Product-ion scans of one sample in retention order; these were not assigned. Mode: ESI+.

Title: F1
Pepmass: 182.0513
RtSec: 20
moz: [91.0064,95.0029,107.0058,116.8672,119.0077,123.0037,123.9515,134.8814,136.0381,152.8953]
rel_int: [100,29,21,16,60,40,36,62,60,31]

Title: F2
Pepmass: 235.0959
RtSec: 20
moz: [82.0026,86.0472,98.9295,110.0280,116.9442,146.0237,150.9337,162.0690,217.0818,235.0957]
rel_int: [10,7,14,100,11,7,9,12,8,44]

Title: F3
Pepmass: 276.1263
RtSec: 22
moz: [70.0115,84.0318,98.9296,116.9444,129.0630,134.9587,150.9333,161.0346,212.1009,230.1151]
rel_int: [46,64,100,40,70,41,39,33,33,85]

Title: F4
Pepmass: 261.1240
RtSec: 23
moz: [84.0313,86.0473,98.9298,116.9435,130.0109,136.0387,156.9928,182.9773,185.9640,200.9899]
rel_int: [42,66,42,21,25,44,28,48,70,100]

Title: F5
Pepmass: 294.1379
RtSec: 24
moz: [86.0469,86.9829,128.0673,136.0385,161.0342,212.1027,230.1152,231.1208,258.1129,276.1263]
rel_int: [11,9,9,8,21,29,100,13,46,22]

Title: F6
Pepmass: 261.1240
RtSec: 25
moz: [84.0314,86.0479,98.9294,116.9434,134.9593,156.9935,167.9500,182.9769,185.9641,200.9900]
rel_int: [19,24,34,27,18,29,17,58,82,100]

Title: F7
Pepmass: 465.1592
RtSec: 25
moz: [102.0087,104.0088,127.0466,134.0070,171.0441,175.0587,187.0789,189.0567,217.0551,245.0550]
rel_int: [11,13,100,31,12,64,13,14,19,58]

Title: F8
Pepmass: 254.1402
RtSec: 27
moz: [98.0137,98.9296,116.9439,125.0311,134.9582,167.0856,194.0995,195.0846,196.0878,254.1406]
rel_int: [10,15,8,21,7,30,6,100,12,9]

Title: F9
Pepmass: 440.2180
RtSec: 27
moz: [70.0112,115.0441,127.0459,145.0619,158.0594,175.0883,255.1248,256.1284,312.1518,440.2183]
rel_int: [9,6,5,6,11,9,35,6,6,100]

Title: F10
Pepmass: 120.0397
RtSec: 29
moz: [76.9866,91.0064,92.0098,95.0023,102.0026,103.0098,104.0110,105.0007,118.0232,120.0392]
rel_int: [7,39,8,12,6,100,11,21,8,14]

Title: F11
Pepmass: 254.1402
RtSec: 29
moz: [98.0138,98.9292,116.9440,125.0314,134.9583,167.0854,194.9712,195.0845,196.0882,254.1396]
rel_int: [9,32,15,19,12,28,9,100,10,11]

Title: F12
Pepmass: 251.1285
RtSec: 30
moz: [98.9301,110.0282,125.0308,132.9194,150.9343,167.0851,178.1028,195.0847,210.9468,251.1300]
rel_int: [17,50,24,11,12,29,21,100,11,13]

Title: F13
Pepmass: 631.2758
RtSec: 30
moz: [129.0626,166.0212,199.0796,240.1109,263.0858,264.0887,369.1643,466.2260,567.2791,631.2760]
rel_int: [7,21,14,6,100,16,7,6,5,40]

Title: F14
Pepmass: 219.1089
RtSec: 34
moz: [84.0309,86.0465,98.9295,116.9439,134.9581,142.9563,145.9427,152.9724,158.9710,160.9690]
rel_int: [8,11,100,54,22,8,28,14,16,61]

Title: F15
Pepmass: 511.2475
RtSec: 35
moz: [70.0113,127.0472,129.0621,155.0467,187.0783,268.1068,325.1369,357.1642,454.2232,511.2481]
rel_int: [12,100,12,83,41,14,14,35,22,30]

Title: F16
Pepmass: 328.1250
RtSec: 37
moz: [84.0315,110.0283,120.0384,132.0421,192.9331,210.9456,227.0904,251.9546,264.1033,292.1002]
rel_int: [38,100,30,46,73,99,24,44,61,42]

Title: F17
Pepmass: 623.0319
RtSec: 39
moz: [393.9603,413.9678,415.9651,455.9803,475.9866,477.9831,540.0041,541.0064,558.0125,623.0322]
rel_int: [12,12,8,13,19,32,81,9,25,100]

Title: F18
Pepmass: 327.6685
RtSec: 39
moz: [84.0316,110.0281,120.0397,188.8942,192.9333,210.9465,227.0910,251.9550,264.1038,292.0997]
rel_int: [66,76,32,31,54,100,31,81,57,44]

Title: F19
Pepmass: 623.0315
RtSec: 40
moz: [393.9592,413.9670,415.9627,455.9814,475.9885,477.9847,540.0029,541.0058,558.0137,623.0322]
rel_int: [16,10,11,15,15,29,80,11,31,100]

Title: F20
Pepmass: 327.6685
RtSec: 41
moz: [84.0312,110.0277,129.0632,188.8952,192.9335,210.9464,227.0887,248.9084,251.9530,292.1010]
rel_int: [40,93,21,28,62,100,39,19,71,32]

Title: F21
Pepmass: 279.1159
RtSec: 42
moz: [70.0113,91.0065,98.9295,116.0284,116.9445,119.0075,134.9591,136.0379,137.0417,152.9716]
rel_int: [6,21,50,25,26,15,13,100,8,7]

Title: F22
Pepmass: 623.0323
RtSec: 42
moz: [393.9594,413.9682,415.9641,455.9814,475.9875,477.9854,540.0035,541.0059,558.0140,623.0320]
rel_int: [15,11,9,12,15,32,73,9,28,100]

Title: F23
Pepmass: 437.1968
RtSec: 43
moz: [70.0115,84.0292,110.0267,116.0286,136.0379,137.0400,157.1001,203.0758,204.0782,207.0857]
rel_int: [21,4,4,8,75,8,11,100,15,13]

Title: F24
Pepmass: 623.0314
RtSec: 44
moz: [393.9601,413.9668,415.9622,455.9799,475.9882,477.9835,540.0034,541.0067,558.0156,623.0320]
rel_int: [16,11,12,14,19,27,80,9,29,100]

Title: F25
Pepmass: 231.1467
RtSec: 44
moz: [69.0167,70.0127,84.0296,86.0474,132.9195,148.9365,150.9343,166.9494,186.9010,210.9437]
rel_int: [10,13,5,100,16,16,23,6,4,6]

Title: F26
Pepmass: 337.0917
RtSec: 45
moz: [83.9951,101.9046,112.0446,119.9185,179.9330,197.9472,215.9594,241.1077,258.1355,286.1338]
rel_int: [20,46,14,20,51,93,100,21,27,29]

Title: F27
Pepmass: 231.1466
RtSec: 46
moz: [70.0112,86.0472,90.8997,130.9239,132.9211,148.9379,150.9342,166.9518,186.9077,192.9343]
rel_int: [50,100,7,8,26,16,15,10,7,7]

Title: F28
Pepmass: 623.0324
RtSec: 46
moz: [393.9611,413.9677,415.9622,455.9813,475.9882,477.9839,540.0034,541.0049,558.0137,623.0322]
rel_int: [15,10,12,13,17,26,78,8,28,100]

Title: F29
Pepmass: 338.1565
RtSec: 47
moz: [83.9950,101.9045,130.0108,179.9337,197.9469,215.9599,241.1073,257.9571,258.1359,286.1339]
rel_int: [15,17,26,45,100,94,24,15,29,48]

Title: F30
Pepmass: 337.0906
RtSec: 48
moz: [98.9293,101.9049,119.9190,155.9478,179.9339,197.9467,215.9597,241.1060,258.1345,286.1331]
rel_int: [18,51,23,12,45,100,89,14,14,14]

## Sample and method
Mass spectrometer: impact HD
Study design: Human gut bacteria were grown anaerobically in diluted BHI supplemented with coffee extract or a chemical mixture to study microbial biotransformation. Cultures of four species are compared with uninoculated medium controls and unsupplemented cultures.
Extract: 50% methanol-water
Time: 48 h
Setting: anaerobic
Run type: medium control
Treatment: coffee extract
Medium: diluted BHI
Project: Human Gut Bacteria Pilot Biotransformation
